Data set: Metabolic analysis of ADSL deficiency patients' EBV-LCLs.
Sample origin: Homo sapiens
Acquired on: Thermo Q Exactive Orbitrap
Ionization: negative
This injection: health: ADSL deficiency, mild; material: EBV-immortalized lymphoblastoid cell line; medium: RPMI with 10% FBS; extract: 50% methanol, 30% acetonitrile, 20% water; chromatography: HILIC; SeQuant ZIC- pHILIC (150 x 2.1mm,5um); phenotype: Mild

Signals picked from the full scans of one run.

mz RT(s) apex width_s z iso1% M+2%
286.912 409 2.9e6 14 - - -
96.970 410 3.1e7 20 1 1 37
288.909 410 1.3e6 14 - - -
232.925 410 1.1e6 21 - - -
94.925 417 3.5e6 23 - - -
92.928 419 4.9e6 18 - - -
246.057 419 1.6e6 36 1 9 34
128.035 424 7.7e5 23 - - -
91.022 425 1.6e6 9 - - -
130.957 425 9.0e5 40 - - -
215.033 426 6.0e6 18 1 6 35
89.025 427 1.9e6 167 - - -
169.834 429 5.8e6 8 - - -
167.837 429 4.2e6 8 - - -
170.833 429 3.6e6 9 - - -
171.831 429 2.8e6 8 - - -
168.836 429 2.3e6 10 - - -
172.830 429 2.0e6 9 - - -
91.022 431 1.9e6 6 - - -
123.902 431 7.6e5 6 - - -
287.052 434 2.8e6 19 1 11 2
91.022 435 1.8e6 6 - - -
87.045 435 1.3e6 6 - - -
121.030 437 1.0e6 10 - - -
157.123 439 1.5e6 556 - - -
87.045 439 1.4e6 11 - - -
94.981 441 8.0e6 8 - - -
180.067 441 2.6e6 20 1 10 -
170.833 444 1.9e6 5 - - -
98.967 444 1.3e6 9 - - -
168.836 444 1.2e6 5 - - -
172.830 444 1.0e6 5 - - -
120.067 445 4.1e6 25 1 5 -
102.056 445 7.3e5 6 - - -
239.140 446 8.0e5 217 - - -
91.022 447 1.9e6 21 - - -
166.054 449 3.3e6 34 - - -
123.902 449 1.4e6 44 - - -
135.030 451 2.4e6 16 - - -
138.020 452 1.0e6 28 - - -
87.045 454 1.4e6 5 - - -
143.108 455 1.3e6 368 - - -
87.045 459 1.4e6 9 - - -
91.022 463 1.9e6 8 - - -
167.021 464 9.9e5 13 1 6 -
166.054 465 3.2e6 10 - - -
94.981 470 8.8e6 8 - - -
165.040 470 2.3e6 33 1 5 -
93.035 473 3.5e6 9 - - -
166.054 474 3.5e6 15 - - -
87.045 477 1.5e6 42 - - -
96.970 477 9.7e5 8 - - -
94.981 483 9.2e6 14 - - -
164.039 483 9.2e5 20 - - -
102.056 485 1.2e6 108 - - -
84.009 485 8.0e5 14 - - -
181.072 488 3.6e6 33 - - -
94.981 489 9.0e6 6 - - -
93.035 492 3.4e6 9 - - -
96.970 493 9.2e5 6 - - -
166.054 494 3.6e6 13 - - -
91.022 494 1.8e6 11 - - -
172.958 495 3.6e6 58 - - -
245.043 497 1.5e6 18 1 8 -
91.022 501 1.9e6 24 - - -
96.970 504 9.2e5 24 - - -
84.009 504 8.0e5 14 - - -
94.981 507 9.1e6 20 1 0 -
166.054 508 3.9e6 15 - - -
166.054 516 4.0e6 6 - - -
178.072 517 2.3e6 19 1 8 -
194.906 521 7.8e5 109 - - -
166.054 522 3.8e6 8 - - -
84.009 522 8.6e5 11 - - -
172.958 523 4.0e6 48 - - -
195.051 524 2.4e6 26 1 8 -
100.986 524 2.0e6 126 1 1 -
91.022 524 2.0e6 9 - - -
121.030 530 1.0e6 14 - - -
84.009 533 8.8e5 18 - - -
96.970 533 8.4e5 11 - - -
166.054 537 3.7e6 45 - - -
94.981 540 8.4e6 6 - - -
91.022 540 1.8e6 6 - - -
292.017 541 9.8e5 13 - - -
96.970 541 8.5e5 10 - - -
118.051 543 1.0e7 16 1 5 1
84.009 545 9.3e5 5 - - -
87.045 548 1.3e6 5 - - -
123.902 551 1.1e6 39 - - -
164.000 553 1.0e6 19 - - -
125.007 553 7.3e5 17 - - -
124.007 555 9.2e7 17 1 2 5
249.022 555 3.0e6 12 1 6 9
87.045 557 1.5e6 25 - - -
124.012 557 7.3e5 17 1 10 83
297.973 558 2.1e6 23 - - -
93.035 560 3.9e6 87 - - -
271.004 560 2.7e6 20 1 4 10
91.022 560 2.1e6 34 - - -
118.051 560 1.6e6 4 - - -
118.051 562 1.3e6 6 - - -
94.981 563 8.7e6 5 - - -
84.009 565 9.5e5 24 - - -
89.024 570 1.3e6 10 - - -
138.020 570 9.5e5 84 - - -
84.009 570 8.7e5 7 - - -
96.970 570 8.6e5 11 - - -
130.051 571 1.4e7 14 1 6 1
172.958 573 4.0e6 15 - - -
88.040 573 2.7e6 6 - - -
130.062 576 1.3e6 6 - - -
94.981 577 1.0e7 8 - - -
88.040 580 4.0e6 13 1 4 -
130.062 582 2.0e6 9 1 5 -
154.062 585 3.8e6 25 - - -
91.022 587 1.9e6 15 - - -
121.030 587 9.9e5 46 - - -
108.013 587 8.2e5 6 - - -
130.062 588 9.1e5 6 - - -
166.054 590 3.4e6 83 - - -
572.081 590 2.0e6 11 1 18 6
84.009 592 9.7e5 6 1 5 -
194.906 594 1.4e6 34 - - -
96.970 594 1.1e6 28 - - -
116.929 594 1.1e6 9 - - -
108.013 595 1.6e6 11 - - -
281.978 595 8.2e5 14 - - -
172.958 596 4.6e6 27 - - -
89.024 596 1.3e6 35 - - -
170.997 599 8.7e5 50 - - -
87.045 600 1.4e6 15 - - -
100.986 601 2.1e6 57 - - -
87.045 604 1.3e6 4 - - -
121.030 604 1.0e6 10 - - -
91.022 606 2.0e6 9 - - -
319.027 606 1.5e6 23 1 10 7
143.108 606 1.2e6 29 - - -
168.043 606 9.2e5 15 - - -
93.035 608 3.7e6 42 - - -
385.147 608 1.1e6 15 - - -
84.009 608 9.5e5 9 - - -
96.970 608 9.2e5 21 - - -
91.022 611 1.8e6 7 - - -
84.009 611 1.2e6 9 - - -
123.902 611 1.2e6 96 - - -
146.065 613 9.6e6 14 1 1 1
313.113 613 5.5e6 15 1 11 1
128.035 613 3.3e6 15 - - -
291.131 613 2.6e6 11 1 11 -
113.036 613 1.5e6 6 - - -
87.045 613 1.4e6 29 - - -
481.165 613 1.0e6 13 1 17 3
145.062 614 1.7e8 14 1 0 1
127.051 614 5.7e6 14 1 6 -
167.044 614 4.8e6 16 1 6 -
146.059 614 1.2e6 13 - - -
89.024 615 1.3e6 29 - - -
131.046 618 2.4e7 13 1 4 1
113.036 618 2.0e6 10 1 5 -
299.097 618 1.9e6 14 1 8 -
114.020 619 1.2e6 14 - - -
84.009 620 1.1e6 10 - - -
114.056 620 9.6e5 38 - - -
121.030 623 9.7e5 15 - - -
161.045 628 1.3e6 5 - - -
172.958 629 4.0e6 11 - - -
116.929 629 9.6e5 10 - - -
194.906 630 2.0e6 8 - - -
664.119 630 8.5e5 10 1 28 -
94.981 631 1.0e7 25 - - -
100.986 631 2.2e6 15 - - -
84.009 631 1.1e6 11 - - -
170.997 631 8.5e5 21 - - -
91.022 633 1.9e6 13 - - -
346.056 634 6.2e6 13 1 11 2
161.045 634 5.1e6 10 1 7 -
104.035 634 2.8e6 8 1 3 -
96.970 635 9.8e5 26 - - -
218.067 636 8.1e6 7 1 8 1
152.535 638 1.9e6 12 2 12 -
613.161 638 9.3e5 9 1 21 -
272.089 638 8.2e5 12 1 11 -
306.077 639 1.1e8 12 1 10 4
328.059 639 2.2e6 15 1 12 -
74.025 640 2.4e6 10 1 2 -
121.030 640 1.1e6 19 1 14 -
146.063 640 8.0e5 10 - - -
146.039 641 1.7e6 7 - - -
147.043 643 1.0e6 5 - - -
146.046 644 2.5e8 12 1 6 1
128.035 644 1.5e7 12 1 5 -
102.056 644 1.4e7 12 1 4 -
168.028 644 5.5e6 14 1 5 -
540.054 644 1.1e6 14 1 21 -
188.056 645 5.7e6 12 1 8 -
315.081 645 3.5e6 11 1 11 -
662.103 645 3.0e6 13 1 24 6
93.035 646 3.7e6 47 - - -
101.061 646 2.6e6 80 1 2 25
337.063 646 8.5e5 13 - - -
231.062 646 7.9e5 10 1 8 9
121.041 648 8.1e5 45 - - -
191.020 648 7.3e5 16 - - -
204.051 649 7.6e5 9 - - -
121.030 650 1.2e6 60 - - -
143.108 651 1.2e6 21 - - -
138.020 651 8.7e5 19 - - -
94.981 653 1.1e7 4 - - -
91.022 653 1.9e6 11 - - -
214.049 653 1.2e6 10 1 5 -
84.009 653 1.1e6 5 - - -
172.958 655 3.3e6 8 - - -
194.906 655 9.2e5 13 - - -
94.981 656 1.1e7 18 - - -
133.034 658 2.5e6 5 - - -
88.040 658 1.4e6 6 - - -
147.030 659 9.7e5 29 - - -
165.019 660 1.3e6 119 - - -
154.012 662 2.0e6 11 1 4 -
132.030 663 9.1e7 14 1 0 1
133.034 663 4.2e6 13 1 2 -
287.050 663 1.4e6 9 1 10 -
115.004 663 1.2e6 4 - - -
123.902 663 8.7e5 65 - - -
114.020 663 8.4e5 8 - - -
191.020 663 7.4e5 8 - - -
174.041 664 1.8e7 10 1 7 1
96.970 664 8.5e6 6 - - -
88.040 664 2.4e6 11 1 5 -
91.022 665 1.9e6 23 - - -
154.027 665 1.5e6 15 - - -
114.056 665 8.8e5 45 1 8 -
115.077 667 1.9e6 70 - - -
87.045 667 1.4e6 26 - - -
115.004 667 1.1e6 8 - - -
78.959 668 1.0e6 11 - - -
168.043 668 7.3e5 13 - - -
244.059 669 1.8e7 14 1 7 1
96.970 669 1.1e7 5 - - -
182.059 669 8.6e6 13 1 5 -
152.012 669 1.3e6 13 - - -
122.985 669 1.3e6 14 - - -
228.064 669 1.1e6 14 1 4 -
84.009 670 1.2e6 28 - - -
169.098 674 1.5e6 18 1 10 -
90.971 674 7.4e5 10 - - -
116.929 679 2.5e6 5 - - -
341.109 679 2.0e6 10 1 15 -
145.062 679 1.5e6 11 1 6 -
94.981 684 1.2e7 35 - - -
91.022 685 1.8e6 8 - - -
172.958 688 5.4e6 41 - - -
87.045 688 1.3e6 9 - - -
117.019 689 4.8e6 11 1 4 1
143.108 691 1.1e6 45 - - -
90.971 692 9.3e5 21 - - -
323.029 693 1.0e6 13 1 9 -
147.030 694 5.1e6 11 1 6 1
93.035 694 3.4e6 33 - - -
91.022 694 1.9e6 6 - - -
87.045 694 1.2e6 9 1 7 -
84.009 697 1.2e6 15 - - -
179.056 699 3.4e7 11 1 7 1
91.022 699 1.8e6 5 - - -
359.120 699 1.8e6 9 1 14 3
161.046 699 1.1e6 15 1 8 -
242.052 699 7.5e5 14 1 7 -
145.014 701 2.8e6 10 1 6 -
101.024 701 1.2e6 11 1 6 -
215.033 701 9.4e5 11 1 6 36
606.075 702 9.4e6 10 1 20 5
302.534 702 1.4e6 10 2 22 -
628.057 703 1.0e6 10 1 24 7
114.056 704 7.4e5 141 - - -
87.045 706 1.3e6 19 - - -
84.009 710 1.2e6 20 - - -
121.030 711 9.5e5 63 - - -
94.981 713 1.1e7 15 1 0 -
347.040 713 8.2e5 10 1 12 -
100.986 715 2.8e6 60 - - -
194.906 715 2.7e6 14 - - -
90.971 715 1.1e6 20 - - -
140.012 717 4.2e6 11 1 3 -
333.060 717 2.1e6 5 1 13 -
96.970 718 3.1e7 4 - - -
191.020 718 2.0e6 6 - - -
170.997 718 8.0e5 48 - - -
78.959 720 4.5e6 4 - - -
96.979 722 7.5e5 6 - - -
78.959 724 1.3e7 4 - - -
93.035 724 3.3e6 6 - - -
134.018 724 2.4e6 5 - - -
118.952 724 1.1e6 6 - - -
115.076 726 1.6e6 10 - - -
198.918 726 1.0e6 35 - - -
194.937 726 9.9e5 14 - - -
133.014 727 7.3e7 11 1 5 1
174.947 727 8.9e6 32 - - -
426.023 727 7.2e6 15 1 10 3
115.004 727 6.0e6 10 1 5 -
89.024 727 1.6e6 67 1 4 -
294.928 727 7.6e5 33 - - -
96.970 729 2.3e8 17 1 0 1
314.906 729 3.6e6 34 - - -
412.883 729 2.7e6 35 - - -
414.846 729 2.5e6 30 - - -
87.045 729 1.4e6 28 - - -
230.991 729 1.4e6 11 - - -
93.035 730 3.6e6 10 - - -
91.022 730 2.0e6 23 - - -
143.108 730 1.2e6 405 - - -
524.000 730 1.0e6 16 - - -
194.946 731 1.2e8 32 - - -
176.936 731 4.8e7 32 - - -
78.959 731 1.8e7 25 - - -
196.951 731 2.3e6 30 - - -
158.925 731 1.2e6 32 - - -
96.980 731 8.9e5 6 - - -
216.928 732 5.2e6 37 - - -
236.903 732 1.3e6 34 - - -
96.961 734 1.4e6 11 - - -
194.956 734 9.1e5 30 - - -
128.035 735 1.3e6 16 - - -
510.860 735 8.8e5 37 - - -
292.924 736 3.0e7 33 - - -
390.901 736 5.1e6 30 - - -
512.823 736 2.8e6 32 1 7 -
488.878 736 1.6e6 29 - - -
152.986 736 1.3e6 10 - - -
96.979 736 1.3e6 13 - - -
610.800 736 1.2e6 32 - - -
194.954 736 8.0e5 28 - - -
586.855 736 7.7e5 24 - - -
96.970 739 2.3e8 6 - - -
254.913 739 8.0e6 35 - - -
334.880 739 3.5e6 32 - - -
101.061 739 2.5e6 24 - - -
445.054 739 9.2e5 9 1 14 -
118.952 740 1.4e6 22 - - -
157.123 741 1.3e6 250 - - -
136.962 741 1.2e6 61 - - -
96.961 743 1.3e6 6 - - -
168.991 744 1.7e6 11 - - -
96.973 744 1.5e6 10 - - -
314.881 744 7.8e5 47 - - -
96.979 745 8.0e5 9 - - -
91.022 746 1.8e6 6 - - -
94.981 749 4.9e6 9 - - -
100.986 749 1.6e6 11 - - -
565.048 750 7.1e6 11 1 18 5
98.974 750 1.7e6 13 - - -
96.970 751 1.7e8 15 - - -
91.022 754 1.9e6 8 - - -
96.974 754 7.4e5 10 - - -
78.959 756 9.1e6 11 - - -
96.960 756 1.9e6 5 - - -
84.009 758 1.4e6 43 - - -
138.020 759 9.5e5 110 - - -
93.035 760 3.5e6 91 - - -
96.961 760 3.3e6 11 - - -
115.076 760 2.0e6 48 - - -
94.981 763 5.0e6 18 - - -
91.022 764 1.9e6 25 - - -
84.009 764 1.3e6 28 1 5 -
89.024 764 1.3e6 9 1 4 -
168.981 765 2.3e6 10 1 4 5
373.101 767 1.8e6 10 1 13 -
78.959 769 3.7e6 10 - - -
196.895 770 7.5e6 38 - - -
194.937 770 1.7e6 53 - - -
87.045 770 1.2e6 14 - - -
197.895 770 8.4e5 37 1 15 -
96.960 772 5.5e6 11 - - -
200.986 772 2.8e6 41 1 8 -
90.971 773 8.9e5 6 - - -
402.995 774 1.9e6 15 1 12 3
121.030 774 8.9e5 18 - - -
94.981 778 5.4e6 11 - - -
184.986 778 1.8e6 20 1 3 -
89.024 779 1.2e6 43 - - -
78.959 782 2.1e6 11 - - -
138.020 782 7.7e5 69 - - -
94.981 783 5.6e6 33 - - -
91.022 783 1.7e6 8 - - -
138.971 784 2.4e6 10 - - -
505.989 787 4.5e6 22 1 12 3
90.971 789 1.2e6 16 - - -
173.009 790 1.6e6 4 - - -
96.970 792 2.0e7 4 - - -
91.022 793 1.7e6 10 - - -
121.030 793 8.8e5 6 - - -
96.960 794 4.2e6 9 - - -
84.009 794 1.1e6 9 - - -
96.970 796 1.9e7 17 - - -
173.009 797 8.3e6 10 1 7 1
111.009 797 8.2e5 15 1 6 -
129.019 798 3.0e6 11 1 6 1
91.022 801 1.8e6 13 1 4 -
87.045 810 1.2e6 8 - - -
